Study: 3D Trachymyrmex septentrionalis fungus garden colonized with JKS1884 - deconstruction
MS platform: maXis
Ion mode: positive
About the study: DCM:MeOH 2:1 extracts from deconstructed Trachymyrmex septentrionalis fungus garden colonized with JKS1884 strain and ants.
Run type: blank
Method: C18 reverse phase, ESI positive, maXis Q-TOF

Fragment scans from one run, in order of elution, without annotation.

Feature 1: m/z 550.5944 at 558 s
m/e,abundance %
267.2675,31.0
268.2619,7.7
296.3302,37.3
297.3333,14.1
298.3091,7.4
298.3496,6.9
356.3947,7.7
534.5929,6.7
548.6182,7.1
550.5984,100.0

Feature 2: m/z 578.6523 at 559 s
m/e,abundance %
267.2654,25.4
268.3023,32.0
282.3151,17.4
284.3241,16.5
296.3283,41.5
300.3267,100.0
301.3250,31.3
324.3589,16.6
326.3754,19.7
576.6342,39.9

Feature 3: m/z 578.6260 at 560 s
m/e,abundance %
268.2990,4.3
270.2802,4.3
270.3191,5.0
295.3000,5.9
296.3303,6.1
300.3276,25.6
324.3621,8.5
326.3780,6.4
576.6400,12.5
578.6291,100.0

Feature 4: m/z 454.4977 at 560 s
m/e,abundance %
174.1929,3.0
282.3195,4.6
300.3245,100.0
301.3310,16.2
338.3795,5.1
356.3852,4.7
357.3885,3.3
452.4804,6.6
452.5189,38.8
454.5012,4.1

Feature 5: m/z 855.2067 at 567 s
m/e,abundance %
285.0073,15.3
299.0605,22.4
355.0685,12.8
356.0647,16.6
357.0643,21.4
359.0258,19.5
361.0208,13.7
431.0937,12.3
447.1188,12.5
855.2049,100.0

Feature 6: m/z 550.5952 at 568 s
m/e,abundance %
267.2693,21.5
282.3190,4.5
284.3251,5.9
296.3309,32.9
298.3098,4.2
338.3837,4.0
356.3923,10.3
534.5949,7.2
548.5961,7.0
550.5907,100.0

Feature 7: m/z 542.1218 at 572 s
m/e,abundance %
169.0518,3.3
299.0589,2.8
300.0555,3.0
300.3266,6.5
301.0609,3.3
301.3261,8.1
302.0667,3.2
538.6211,17.0
539.6248,13.0
542.1218,100.0

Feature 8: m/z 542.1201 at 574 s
m/e,abundance %
167.0576,1.9
285.3317,1.7
299.0675,2.0
300.3238,2.8
301.0576,3.7
301.3287,4.2
302.0579,2.9
538.6189,6.9
539.6219,8.1
542.1220,100.0

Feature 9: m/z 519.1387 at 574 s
m/e,abundance %
167.0587,53.2
225.0408,41.7
239.1019,19.3
267.2681,18.3
270.3138,44.3
281.0474,19.8
284.0293,23.2
299.0581,100.0
300.0635,28.1
517.3757,24.7

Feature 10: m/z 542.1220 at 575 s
m/e,abundance %
300.3226,18.3
301.3235,19.3
302.0578,6.9
303.0500,6.0
311.2910,14.4
499.2726,5.9
538.6186,63.8
539.6225,58.8
540.6212,6.9
542.1188,100.0

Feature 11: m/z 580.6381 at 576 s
m/e,abundance %
267.2688,4.7
296.3253,4.8
300.3246,53.7
301.3277,15.6
302.3310,4.5
324.3640,6.3
326.3828,4.6
562.6191,4.9
578.6423,100.0
580.6392,58.7

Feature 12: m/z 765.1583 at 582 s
m/e,abundance %
223.0638,15.9
224.0628,5.8
225.0471,8.9
299.0612,14.2
301.0576,8.9
355.0714,11.7
356.0750,6.0
357.0692,12.8
371.1037,5.4
765.1581,100.0

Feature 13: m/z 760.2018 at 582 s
m/e,abundance %
223.0638,69.3
225.0449,25.7
285.0084,40.5
299.0608,100.0
300.0619,23.5
355.0694,83.1
356.0714,33.1
357.0695,25.5
359.0291,26.0
371.0947,27.6

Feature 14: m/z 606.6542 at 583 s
m/e,abundance %
267.2662,10.5
282.3101,4.2
284.3353,8.7
296.3305,9.2
323.3272,7.3
352.3855,12.7
590.6245,3.6
590.6647,3.4
604.6702,8.3
606.6572,100.0

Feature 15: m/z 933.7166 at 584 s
m/e,abundance %
335.2231,48.2
485.3541,36.4
653.4874,32.6
680.4904,24.6
845.6290,100.0
846.6294,76.6
847.6335,33.3
915.7079,37.9
916.7124,32.6
933.7125,70.2

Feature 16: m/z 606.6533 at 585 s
m/e,abundance %
267.2685,4.9
284.3316,3.4
296.3301,16.0
312.2923,2.5
323.3278,10.2
352.3896,7.2
590.6671,5.0
591.6443,2.6
604.6604,5.2
606.6540,100.0

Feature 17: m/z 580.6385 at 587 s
m/e,abundance %
282.3151,14.3
295.2932,7.6
296.3306,12.4
300.3239,56.2
301.3041,5.5
301.3318,9.9
352.4009,4.3
562.6149,8.9
578.6558,100.0
580.6417,43.4

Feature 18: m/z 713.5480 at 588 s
m/e,abundance %
95.0877,2.6
313.1352,2.3
433.3062,100.0
434.2561,2.9
434.3098,26.9
435.3159,4.5
713.5463,30.7

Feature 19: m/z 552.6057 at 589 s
m/e,abundance %
267.2691,34.1
268.2852,5.9
284.3281,9.4
296.3326,45.8
300.3218,5.8
356.3879,38.4
357.3986,7.8
534.5895,8.3
550.6204,100.0
552.6047,82.2

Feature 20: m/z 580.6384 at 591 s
m/e,abundance %
267.2658,6.6
282.2794,5.2
296.3280,9.1
300.3265,84.8
301.3270,19.6
323.3373,5.8
324.3662,8.1
325.3646,4.4
578.6554,100.0
580.6376,69.3

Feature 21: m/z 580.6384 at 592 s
m/e,abundance %
239.2362,5.7
270.3180,6.4
296.3247,7.8
300.3277,39.6
301.3283,19.0
324.3622,8.6
352.3888,6.8
577.6360,8.7
578.6555,100.0
580.6384,63.5

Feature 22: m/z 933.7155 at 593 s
m/e,abundance %
335.2199,31.0
653.4713,37.8
804.6266,46.2
805.6263,41.0
845.6229,100.0
846.6328,50.4
916.7145,35.3
930.2234,43.1
931.2284,73.2
933.7122,57.9

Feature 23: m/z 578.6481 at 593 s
m/e,abundance %
267.2637,4.6
270.3151,7.5
295.2926,3.9
296.3353,10.0
300.3268,52.4
301.3320,5.0
338.3828,5.2
352.3952,6.8
576.6374,5.9
578.6524,100.0

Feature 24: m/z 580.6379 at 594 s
m/e,abundance %
268.3024,8.1
282.3143,14.0
284.3279,8.2
295.2923,5.5
300.3252,60.5
301.3267,12.2
352.3941,5.1
577.6438,6.6
578.6529,100.0
580.6367,49.4

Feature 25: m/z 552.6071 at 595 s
m/e,abundance %
267.2679,13.7
284.3307,11.8
296.3302,47.4
297.3314,15.6
300.3242,9.2
356.3903,16.2
357.3897,13.9
534.6000,5.3
550.6229,100.0
552.6043,91.0

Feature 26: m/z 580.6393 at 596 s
m/e,abundance %
268.2982,6.4
270.3156,6.6
282.3145,7.3
284.3250,6.3
296.3269,6.4
300.3240,74.8
301.3300,15.4
352.3927,8.8
578.6556,100.0
580.6401,56.9

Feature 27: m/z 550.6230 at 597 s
m/e,abundance %
267.2714,19.6
268.2734,5.8
282.3117,7.1
284.3322,6.0
296.3284,18.9
297.3345,5.9
356.3882,15.5
534.5931,5.6
548.6135,10.5
550.6203,100.0

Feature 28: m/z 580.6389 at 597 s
m/e,abundance %
239.2347,6.3
268.2975,10.2
282.3132,8.4
295.2928,5.8
296.2999,6.9
300.3242,83.7
301.3293,33.5
562.6264,5.6
578.6553,100.0
580.6376,64.2

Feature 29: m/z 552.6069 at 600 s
m/e,abundance %
267.2684,23.4
284.3315,8.5
296.3288,42.5
297.3293,12.2
298.3437,7.4
356.3857,20.6
534.6002,13.6
550.5298,7.4
550.6251,100.0
552.6048,73.5

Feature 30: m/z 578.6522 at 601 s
m/e,abundance %
270.3172,4.8
295.3042,3.6
296.3282,3.6
300.3272,43.8
301.3284,11.7
324.3607,4.3
326.3430,3.3
562.6259,3.7
576.6302,14.9
578.6523,100.0

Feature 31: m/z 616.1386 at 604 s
m/e,abundance %
167.0572,55.0
168.0571,36.8
239.0955,46.3
240.0965,47.4
241.0899,33.2
301.0601,39.9
356.0666,38.0
357.0658,100.0
358.0655,69.8
616.1404,94.7

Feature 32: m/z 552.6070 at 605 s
m/e,abundance %
267.2654,29.0
282.3121,7.4
284.3251,9.0
296.3313,35.1
300.3236,8.3
356.3878,31.7
357.3892,10.3
534.5954,13.5
550.6237,100.0
552.6049,71.0

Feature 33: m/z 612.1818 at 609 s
m/e,abundance %
167.0558,63.8
239.0961,100.0
240.0996,28.1
285.0100,52.4
299.0629,62.7
303.0197,32.8
355.0700,87.7
356.0686,38.9
608.6644,71.0
609.6743,93.8

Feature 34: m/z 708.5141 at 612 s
m/e,abundance %
439.2011,21.7
495.2654,97.3
496.2685,26.5
551.3273,100.0
552.3339,36.6
607.3901,87.6
608.3941,31.4
609.4024,11.4
663.4550,46.7
664.4623,16.0

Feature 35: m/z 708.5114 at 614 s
m/e,abundance %
439.2051,18.9
495.2651,100.0
496.2689,30.2
551.3284,98.3
552.3305,36.9
553.3329,7.6
607.3909,89.5
608.3951,29.1
663.4529,41.0
664.4554,20.5

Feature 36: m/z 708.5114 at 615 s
m/e,abundance %
439.1999,16.3
495.2653,100.0
496.2699,23.7
551.3268,96.3
552.3338,34.6
553.3344,10.6
607.3905,75.0
608.3951,27.7
663.4537,38.5
664.4569,15.8

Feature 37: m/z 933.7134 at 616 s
m/e,abundance %
207.1028,12.1
526.3609,9.9
597.3774,7.4
621.4932,8.8
804.5913,8.0
805.5988,100.0
806.5991,64.5
807.6024,21.6
845.6406,8.6
933.7110,15.4

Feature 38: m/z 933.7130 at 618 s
m/e,abundance %
207.0993,7.3
525.3539,20.6
526.3597,18.5
653.4297,9.3
711.4867,9.0
804.5859,9.8
805.5975,100.0
806.5938,78.7
807.5982,20.5
933.7012,15.1

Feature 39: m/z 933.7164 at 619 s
m/e,abundance %
207.0994,8.2
525.3551,19.7
526.3510,6.2
622.4808,6.2
804.5938,6.5
805.5969,100.0
806.6039,59.9
807.6057,19.3
808.6017,5.8
933.7143,10.2

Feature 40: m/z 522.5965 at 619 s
m/e,abundance %
239.2378,3.2
268.2960,7.0
270.3141,4.7
296.3339,11.3
300.3228,2.7
328.3652,2.4
352.3539,14.7
370.3726,6.9
520.5808,5.9
522.5933,100.0

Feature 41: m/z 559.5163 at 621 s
m/e,abundance %
106.0640,11.2
132.9865,3.9
219.1741,13.7
270.3243,4.0
277.1086,3.9
282.2986,3.5
284.3299,5.3
390.9925,4.2
439.8799,4.2
559.5142,100.0

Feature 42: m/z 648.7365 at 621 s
m/e,abundance %
253.1075,1.6
326.3558,1.9
328.2677,1.6
328.3553,2.4
340.3935,2.6
354.3736,2.2
536.6291,1.9
646.6481,1.6
646.7271,8.8
648.7339,100.0

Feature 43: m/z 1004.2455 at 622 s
m/e,abundance %
299.0582,22.4
355.0681,36.2
356.0681,19.4
357.0664,27.3
371.0994,17.7
372.1015,13.8
373.0928,11.6
429.0858,14.7
431.0831,10.9
1004.2454,100.0

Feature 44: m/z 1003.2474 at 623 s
m/e,abundance %
299.0624,38.1
300.0599,18.1
355.0702,60.1
356.0706,37.1
357.0690,44.4
359.0284,30.4
360.0277,19.0
361.0301,19.2
371.1036,31.4
1003.2505,100.0

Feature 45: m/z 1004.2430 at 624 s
m/e,abundance %
299.0624,26.0
355.0699,42.4
356.0663,28.0
357.0687,27.2
359.0280,25.3
372.1061,20.3
373.0897,30.8
429.0848,20.4
431.0837,20.5
1004.2556,100.0

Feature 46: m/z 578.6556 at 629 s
m/e,abundance %
268.2987,5.4
270.3192,8.7
284.3334,5.0
296.3296,6.2
300.3259,49.5
301.3271,6.9
324.3638,4.9
327.3806,4.9
576.6378,12.1
578.6531,100.0

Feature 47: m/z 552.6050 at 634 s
m/e,abundance %
267.2673,42.8
284.3286,14.1
296.3303,37.9
297.3372,8.2
298.3412,6.8
356.3889,31.3
357.3922,18.9
534.5908,7.4
550.6237,100.0
552.6044,61.1

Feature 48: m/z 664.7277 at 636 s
m/e,abundance %
167.0553,9.4
216.2309,8.3
282.3132,11.4
300.3228,63.4
301.3362,14.5
323.3332,14.6
495.2606,11.0
502.3436,8.5
662.7213,100.0
664.7288,27.1

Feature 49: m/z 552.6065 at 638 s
m/e,abundance %
267.2665,21.8
282.3222,6.6
284.3307,7.0
296.3282,49.2
297.3316,12.1
356.3896,46.3
357.3959,13.9
534.6078,9.2
550.6226,100.0
552.6036,85.5

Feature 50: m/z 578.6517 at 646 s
m/e,abundance %
268.2953,5.0
270.3147,6.5
295.3019,5.1
300.3234,34.6
301.3296,10.9
338.3743,9.9
562.6259,8.1
576.5995,4.7
576.6512,9.6
578.6531,100.0

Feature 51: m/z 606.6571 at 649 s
m/e,abundance %
267.2730,8.0
284.3260,3.3
296.3316,5.1
323.3334,3.3
328.3582,3.9
352.3882,4.9
370.3628,3.1
604.6332,3.2
604.6724,5.9
606.6599,100.0

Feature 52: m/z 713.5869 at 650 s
m/e,abundance %
203.9884,6.5
224.0488,5.8
237.0753,8.4
317.2091,100.0
318.2106,8.9
437.2082,6.0
497.2725,8.3
693.7469,5.6
710.6010,7.5
713.5889,25.5

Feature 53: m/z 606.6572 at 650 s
m/e,abundance %
267.2667,12.6
282.3134,4.2
296.3239,3.7
300.3272,3.0
323.3314,4.7
328.3566,4.6
352.3938,6.9
590.6501,3.4
604.6722,6.8
606.6592,100.0

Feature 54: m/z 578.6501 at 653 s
m/e,abundance %
267.2613,9.3
270.3123,5.6
295.2973,7.3
296.3241,6.0
300.3256,100.0
301.3275,8.3
324.3582,12.2
338.3793,7.0
356.3973,5.4
576.6360,13.7

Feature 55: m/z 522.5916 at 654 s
m/e,abundance %
239.2415,4.3
254.2799,4.3
268.3017,10.2
269.3048,3.9
270.3144,11.7
271.3230,3.6
284.3264,5.9
296.3258,7.7
520.5784,5.6
522.5964,100.0

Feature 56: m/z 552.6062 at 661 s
m/e,abundance %
111.1199,6.4
267.2651,22.1
284.3282,6.6
296.3305,35.5
297.3317,7.4
300.3251,11.7
356.3854,70.9
357.3908,21.2
550.6212,100.0
552.5998,58.7

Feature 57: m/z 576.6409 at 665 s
m/e,abundance %
110.0987,24.0
267.2653,30.9
270.3082,38.0
295.3061,34.1
296.3275,32.3
300.3208,89.0
327.3276,18.1
335.2403,19.8
352.3906,28.9
576.6411,100.0

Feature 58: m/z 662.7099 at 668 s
m/e,abundance %
115.9684,7.7
169.1562,6.8
298.3069,10.2
300.2908,6.6
300.3244,55.7
324.3363,6.5
352.4057,6.5
377.2410,8.7
660.7336,12.6
662.7179,100.0

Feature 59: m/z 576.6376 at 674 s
m/e,abundance %
239.2367,36.8
270.3136,42.8
272.2100,25.3
300.3269,100.0
308.3257,24.9
323.3451,32.3
326.3821,37.2
477.2903,30.2
573.4160,37.2
576.6312,70.2

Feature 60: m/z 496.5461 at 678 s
m/e,abundance %
268.3024,4.4
282.3115,2.6
283.3098,2.1
284.3401,3.1
300.3243,100.0
301.3306,16.1
494.4653,2.1
494.5660,42.1

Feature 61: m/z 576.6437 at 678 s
m/e,abundance %
256.2982,28.3
270.3210,17.0
282.3157,18.8
284.3345,21.8
296.3174,19.6
300.3257,94.9
322.3584,16.6
326.3765,32.3
574.6646,16.2
576.6453,100.0

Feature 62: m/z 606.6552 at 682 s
m/e,abundance %
267.2690,5.1
284.2961,6.0
284.3297,6.0
296.3366,6.0
323.3356,7.0
340.3861,3.8
352.3932,4.8
590.6580,4.1
604.6415,5.0
606.6535,100.0

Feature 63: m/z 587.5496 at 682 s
m/e,abundance %
213.0035,4.4
220.1822,5.4
257.0583,5.0
282.3180,4.8
296.3281,5.3
340.3979,10.7
356.3781,4.5
585.5500,4.7
587.5495,100.0

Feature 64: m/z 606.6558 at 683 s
m/e,abundance %
284.3307,5.5
296.3333,7.8
298.3103,3.2
323.3305,4.5
324.3326,7.8
328.3559,7.7
340.3807,4.2
352.3919,12.4
604.6685,5.6
606.6570,100.0

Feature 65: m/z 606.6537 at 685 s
m/e,abundance %
267.2664,4.8
268.2715,2.4
270.3166,2.8
296.3335,5.8
323.3309,4.9
352.3910,7.9
353.3819,3.0
356.3855,4.6
604.6712,6.5
606.6570,100.0

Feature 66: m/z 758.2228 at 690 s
m/e,abundance %
167.0566,65.1
225.0426,31.2
239.0959,50.3
299.0612,100.0
300.0632,32.6
355.0741,32.7
359.0311,70.3
361.0271,23.2
415.0418,23.4
429.0833,23.8

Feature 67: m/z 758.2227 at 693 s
m/e,abundance %
167.0554,52.5
225.0401,29.0
239.0975,46.7
299.0602,100.0
300.0597,22.2
355.0692,34.9
359.0261,55.1
360.0269,26.6
429.0812,15.7
503.1109,16.7

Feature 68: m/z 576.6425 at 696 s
m/e,abundance %
268.2693,24.9
268.2957,20.0
295.2874,39.4
296.3254,24.1
300.3179,42.6
300.3607,22.0
326.3589,37.4
327.3788,31.9
574.6257,22.3
576.6367,100.0

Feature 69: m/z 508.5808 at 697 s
m/e,abundance %
256.2988,2.8
284.3309,2.7
338.3756,3.7
339.3773,1.4
340.3951,0.9
356.3879,34.9
357.3912,5.8
506.5575,0.8
508.5804,100.0

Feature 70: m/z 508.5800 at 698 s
m/e,abundance %
256.2992,2.7
284.3290,2.8
338.3768,3.6
340.3930,0.7
356.3874,34.6
357.3936,7.9
506.5662,0.9
508.5811,100.0

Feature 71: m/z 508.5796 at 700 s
m/e,abundance %
256.2983,2.7
257.2989,1.1
284.3284,2.3
338.3743,3.0
339.3789,0.9
340.3926,1.2
356.3862,37.9
357.3899,5.4
508.5790,100.0

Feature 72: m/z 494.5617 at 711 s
m/e,abundance %
240.2686,18.4
242.2878,8.7
263.0477,5.2
282.3169,6.2
296.3357,5.4
297.0439,5.4
300.3235,27.7
301.3330,8.8
338.3695,5.4
494.5641,100.0

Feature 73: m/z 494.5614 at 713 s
m/e,abundance %
101.1167,5.2
240.2586,6.1
242.2775,4.8
270.3128,5.3
282.3148,6.9
300.3296,19.4
337.1479,4.4
338.3808,4.6
433.2392,4.7
494.5639,100.0

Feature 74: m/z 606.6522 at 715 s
m/e,abundance %
267.2655,7.6
282.3172,2.5
296.3286,7.0
323.3276,3.8
328.3543,3.0
340.3943,3.7
352.3878,8.3
590.6529,5.6
604.6544,4.5
606.6539,100.0

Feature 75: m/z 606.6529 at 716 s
m/e,abundance %
267.2673,8.0
270.3129,3.8
282.3148,5.3
296.3279,5.3
300.3273,3.8
323.3296,8.2
352.3897,14.3
356.3894,3.4
604.6739,5.5
606.6530,100.0

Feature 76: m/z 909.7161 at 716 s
m/e,abundance %
207.1066,16.1
377.1536,7.6
501.3475,8.1
525.3126,13.2
525.3551,9.6
653.4581,8.2
781.5895,100.0
782.5981,29.7
783.6158,16.9
909.7136,10.4

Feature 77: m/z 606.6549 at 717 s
m/e,abundance %
267.2694,5.6
282.3222,3.3
284.3355,4.3
296.3252,7.9
323.3313,7.5
328.3558,4.4
352.3893,10.2
590.6623,5.0
604.6520,5.0
606.6525,100.0

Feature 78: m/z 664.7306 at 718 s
m/e,abundance %
300.3295,42.1
301.3307,15.3
323.3348,9.9
324.3289,7.3
338.3741,7.9
342.3365,9.1
498.2370,7.5
662.7170,100.0
663.0891,6.7
664.7285,52.0

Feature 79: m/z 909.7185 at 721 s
m/e,abundance %
207.0975,16.7
501.3572,7.1
525.3547,10.5
526.3577,5.7
598.4902,6.5
781.5961,100.0
782.6027,58.8
783.5980,19.6
891.6942,5.7
909.7059,12.7

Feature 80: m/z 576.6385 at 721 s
m/e,abundance %
239.2412,19.2
256.2675,12.5
268.3015,13.0
270.3141,31.9
282.3009,17.4
295.3035,12.1
300.3267,100.0
326.3727,27.3
351.1829,13.2
576.6373,76.8

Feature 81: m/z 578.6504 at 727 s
m/e,abundance %
191.0354,3.2
282.3144,3.5
284.3274,5.1
296.3307,6.4
300.3230,42.1
301.3243,3.8
324.3677,5.0
326.3712,8.7
576.6317,6.6
578.6567,100.0

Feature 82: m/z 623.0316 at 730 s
m/e,abundance %
393.9701,32.1
415.9710,22.7
455.9865,24.9
475.9973,24.8
477.9897,44.7
540.0060,100.0
541.0092,16.3
558.0182,43.0
620.7072,86.2
623.0308,98.2

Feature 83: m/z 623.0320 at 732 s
m/e,abundance %
351.9595,17.2
393.9712,21.2
413.9772,20.9
415.9711,18.1
475.9914,26.6
477.9897,44.9
540.0058,98.1
558.0191,42.3
620.7037,50.9
623.0333,100.0

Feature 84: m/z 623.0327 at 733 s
m/e,abundance %
393.9706,19.9
413.9748,22.6
415.9732,15.6
455.9878,21.4
475.9924,21.8
477.9823,30.9
540.0054,64.4
558.0162,24.7
620.7002,15.3
623.0339,100.0

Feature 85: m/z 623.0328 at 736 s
m/e,abundance %
393.9691,23.4
413.9785,14.7
415.9729,19.6
455.9849,19.6
475.9948,22.7
477.9872,38.3
540.0056,82.9
558.0128,39.2
620.7045,10.6
623.0319,100.0

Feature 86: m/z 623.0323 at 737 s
m/e,abundance %
393.9682,20.9
413.9735,15.8
415.9686,17.7
455.9870,24.5
475.9944,24.1
477.9862,46.0
540.0071,100.0
541.0047,13.8
558.0195,33.2
623.0320,86.9

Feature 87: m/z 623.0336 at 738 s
m/e,abundance %
393.9715,32.5
413.9756,16.5
415.9694,18.0
455.9857,28.4
475.9956,21.3
477.9877,51.1
540.0075,95.1
541.0121,14.2
558.0146,33.4
623.0304,100.0

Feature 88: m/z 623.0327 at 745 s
m/e,abundance %
393.9696,25.2
413.9760,15.7
415.9716,14.8
455.9875,21.1
475.9930,21.9
477.9896,42.1
540.0057,99.6
541.0073,12.7
558.0167,33.6
623.0323,100.0

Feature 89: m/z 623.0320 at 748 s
m/e,abundance %
393.9712,18.4
413.9781,15.1
415.9727,14.8
455.9877,19.2
475.9930,21.2
477.9893,35.3
540.0061,92.9
541.0084,11.6
558.0170,34.2
623.0327,100.0

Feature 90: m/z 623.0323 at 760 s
m/e,abundance %
393.9705,25.2
413.9768,14.3
415.9726,13.9
455.9870,20.3
475.9939,24.6
477.9888,42.3
540.0066,97.4
541.0081,13.7
558.0178,32.6
623.0330,100.0

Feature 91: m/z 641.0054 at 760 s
m/e,abundance %
214.9192,13.7
232.9288,12.3
338.8466,10.9
396.7399,10.1
582.0146,18.7
601.9607,15.3
602.0204,100.0
602.0829,11.2
603.0204,13.4
622.0284,11.8

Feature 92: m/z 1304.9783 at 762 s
m/e,abundance %
621.9796,5.6
622.0336,19.7
683.9540,10.4
701.9622,100.0
702.9641,8.2
703.9547,17.9
711.9730,7.3
724.9750,6.6
854.7328,5.9
1304.9962,15.1

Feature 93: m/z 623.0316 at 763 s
m/e,abundance %
331.9523,14.1
393.9697,23.3
413.9768,16.9
415.9711,14.5
455.9868,17.8
475.9933,23.6
477.9888,39.6
540.0060,100.0
558.0158,38.2
623.0322,92.5

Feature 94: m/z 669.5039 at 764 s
m/e,abundance %
429.0765,5.2
477.9983,5.3
539.9963,12.4
541.0190,5.1
582.0088,5.8
602.0179,28.6
603.0271,6.9
622.0317,100.0
623.0299,22.6
640.9960,9.1

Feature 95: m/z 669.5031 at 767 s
m/e,abundance %
268.9203,6.7
447.7888,6.3
540.0070,13.6
602.0192,50.5
603.0281,6.6
622.0251,100.0
623.0363,13.7
638.9816,6.4
640.9877,11.5
649.0029,13.6

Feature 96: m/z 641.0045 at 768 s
m/e,abundance %
445.9157,4.0
518.0017,4.5
540.0049,8.9
582.0191,13.4
583.0134,7.6
602.0211,100.0
603.0267,15.5
604.0198,6.6
622.0242,5.6
641.0040,14.9

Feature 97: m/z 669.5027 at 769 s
m/e,abundance %
482.6919,5.9
519.9744,7.3
539.9952,18.2
541.0034,6.7
602.0168,40.0
603.0220,9.7
622.0300,100.0
623.0302,22.3
635.9397,5.5
641.5104,8.7

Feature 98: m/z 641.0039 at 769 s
m/e,abundance %
455.9879,6.2
477.9869,6.1
520.0006,6.8
582.0148,11.8
601.9581,12.5
602.0267,100.0
603.0327,16.1
604.0264,5.6
622.0392,10.4
641.0012,9.7

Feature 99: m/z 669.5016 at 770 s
m/e,abundance %
471.6785,6.4
540.0043,10.8
582.0093,8.3
602.0261,41.8
603.0247,13.6
622.0307,100.0
623.0385,21.2
624.0334,7.4
648.5002,7.6
649.0315,6.6

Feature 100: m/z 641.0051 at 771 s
m/e,abundance %
325.7380,3.1
455.9813,4.6
517.9971,5.6
537.9998,3.2
539.9988,5.6
582.0090,4.4
602.0229,100.0
603.0262,15.9
622.0115,2.9
640.9985,13.9
